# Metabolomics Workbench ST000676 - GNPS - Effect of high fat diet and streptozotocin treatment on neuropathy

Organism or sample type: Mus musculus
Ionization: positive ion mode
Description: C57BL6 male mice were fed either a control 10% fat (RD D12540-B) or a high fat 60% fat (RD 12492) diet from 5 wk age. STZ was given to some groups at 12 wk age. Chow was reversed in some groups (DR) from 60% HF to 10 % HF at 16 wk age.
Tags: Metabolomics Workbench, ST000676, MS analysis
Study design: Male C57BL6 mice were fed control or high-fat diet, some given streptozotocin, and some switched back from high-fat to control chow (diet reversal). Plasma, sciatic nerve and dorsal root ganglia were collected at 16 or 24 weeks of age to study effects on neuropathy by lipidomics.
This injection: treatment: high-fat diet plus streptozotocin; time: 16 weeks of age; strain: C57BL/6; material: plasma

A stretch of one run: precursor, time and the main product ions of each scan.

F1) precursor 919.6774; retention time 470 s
> 50 %:
641.5181, 919.6824
10–50 %:
837.6699, 859.5392
≤ 10 %:
301.1421, 691.5985, 754.5545, 754.5797, 778.6154, 818.6742, 832.5929, 835.6527, 836.6729, 837.6343, 837.7115, 857.6482, 857.6846, 861.7012

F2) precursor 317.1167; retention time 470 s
> 50 %:
317.1166
10–50 %:
256.9647
≤ 10 %:
88.1130, 102.0863, 109.0645, 132.0618, 145.0993, 146.0871, 207.0980, 275.1765, 299.1656, 300.1367

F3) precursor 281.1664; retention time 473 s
> 50 %:
149.0229, 150.0265, 151.0276
10–50 %:
207.0906, 281.1640
≤ 10 %:
57.0728, 65.0404, 93.0340, 121.0291, 122.0309, 123.0337, 205.0852, 206.0895

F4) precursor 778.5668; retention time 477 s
> 50 %:
637.5699, 743.6199
10–50 %:
221.0465, 369.3574, 473.3253, 579.5242, 579.5539, 616.1602, 616.1851, 637.6127, 725.6163, 735.5308, 761.6383
≤ 10 %:
369.3410, 491.3349, 617.1658, 674.2181, 760.6439

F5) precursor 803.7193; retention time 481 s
> 50 %:
184.0735, 413.2678
10–50 %:
185.0762
≤ 10 %:
186.0779, 785.6823, 801.1316

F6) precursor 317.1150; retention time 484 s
> 50 %:
317.1174
10–50 %:
256.9595
≤ 10 %:
98.9728, 125.0993, 128.9586, 145.0954, 246.2269, 257.2382

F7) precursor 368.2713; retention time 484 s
> 50 %:
88.1131
10–50 %:
89.1157, 266.9789, 351.2195
≤ 10 %:
90.0943, 90.1200, 102.0876, 164.9516, 195.1056, 266.9926, 267.1622, 278.0089, 312.2082, 323.3069, 326.3376, 333.2219, 333.2740, 351.2409

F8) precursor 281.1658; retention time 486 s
> 50 %:
149.0224, 150.0261, 151.0276
10–50 %:
207.0903, 281.1642
≤ 10 %:
57.0718, 93.0361, 121.0292, 122.0314, 123.0337, 205.0820, 206.0885

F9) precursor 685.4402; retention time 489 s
> 50 %:
685.4359
10–50 %:
341.0176, 342.0158, 355.0681, 356.0722, 429.0898, 430.0888
≤ 10 %:
147.0615, 207.0334, 221.0834, 222.0854, 266.9968, 268.0013, 281.0531, 282.0605, 369.3535, 400.9857, 667.6578

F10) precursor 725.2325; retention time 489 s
> 50 %:
643.5284, 725.2300
10–50 %:
59.0621, 335.1251, 413.2651, 643.5911
≤ 10 %:
165.0922, 335.1413, 357.2100, 357.2334, 361.2821, 429.3832, 452.3348, 542.4911, 578.5346, 665.4427, 665.4901, 667.5269

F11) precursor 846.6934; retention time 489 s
> 50 %:
846.6848
10–50 %:
666.6395, 684.6528
≤ 10 %:
184.0739, 264.2686, 282.2829, 300.2938, 643.5287, 648.6337, 705.6193, 759.5353, 759.5688, 759.6236, 784.8382, 787.5214, 787.6006, 788.6050, 788.6433

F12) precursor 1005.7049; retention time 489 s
> 50 %:
1005.7101
10–50 %:
311.1998, 932.6110
≤ 10 %:
219.1756, 255.1371, 367.2655, 423.3275, 616.1801, 764.4276, 820.4979, 837.6617, 876.5279, 876.5610, 876.5974, 948.4665, 988.6486, 988.6804, 988.7856
